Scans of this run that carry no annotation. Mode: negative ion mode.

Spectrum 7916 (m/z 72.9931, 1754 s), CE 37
[
52.3113  476
72.9933  1000
]

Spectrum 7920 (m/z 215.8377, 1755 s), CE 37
[
63.0860  71
80.0346  68
126.9050  749
215.8381  1000
]

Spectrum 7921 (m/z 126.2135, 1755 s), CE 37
[
65.7248  562
73.3622  587
73.8814  524
97.0900  549
126.2149  1000
]

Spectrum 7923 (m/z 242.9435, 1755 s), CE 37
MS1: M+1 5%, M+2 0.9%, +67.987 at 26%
[
118.9664  244
146.9614  655
174.9563  1000
]

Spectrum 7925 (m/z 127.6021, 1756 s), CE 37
[
82.0342  1000
107.9863  894
]

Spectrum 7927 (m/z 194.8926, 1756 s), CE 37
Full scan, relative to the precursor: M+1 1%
[
126.9051  1000
194.8927  43
]

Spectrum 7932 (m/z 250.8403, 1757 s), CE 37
[
71.0205  131
100.9461  1000
126.9050  150
250.8412  124
]

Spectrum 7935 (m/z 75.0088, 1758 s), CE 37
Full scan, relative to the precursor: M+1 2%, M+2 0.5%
[
71.1445  22
72.9932  80
75.0088  1000
]

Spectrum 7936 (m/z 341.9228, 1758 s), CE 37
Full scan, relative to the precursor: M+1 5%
[
52.1744  24
72.1466  65
76.0900  21
126.9051  1000
171.5520  22
247.5456  22
252.7356  20
]

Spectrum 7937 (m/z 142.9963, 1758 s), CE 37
[
60.9421  156
64.1377  144
75.0088  1000
94.2461  146
109.4341  158
121.1011  164
]

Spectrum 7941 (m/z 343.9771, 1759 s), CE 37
[
61.0579  473
62.8874  498
98.9490  1000
125.9888  459
140.1500  543
235.9596  546
]

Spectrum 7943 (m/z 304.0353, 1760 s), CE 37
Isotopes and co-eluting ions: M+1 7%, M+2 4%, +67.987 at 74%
[
60.0036  857
66.0774  810
78.9104  691
183.9314  747
186.0598  917
212.1096  846
222.8545  1000
]

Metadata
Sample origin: Mus musculus
Mass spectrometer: Thermo Q Exactive Plus Orbitrap
Study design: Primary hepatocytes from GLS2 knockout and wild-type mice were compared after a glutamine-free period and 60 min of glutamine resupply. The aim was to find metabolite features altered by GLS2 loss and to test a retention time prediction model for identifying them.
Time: 60 min after glutamine
Material: primary hepatocytes
Treatment: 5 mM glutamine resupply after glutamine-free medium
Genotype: wild type
This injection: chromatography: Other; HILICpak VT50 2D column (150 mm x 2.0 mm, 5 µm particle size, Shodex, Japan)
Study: GLS2KO vs WT mouse hepatocytes
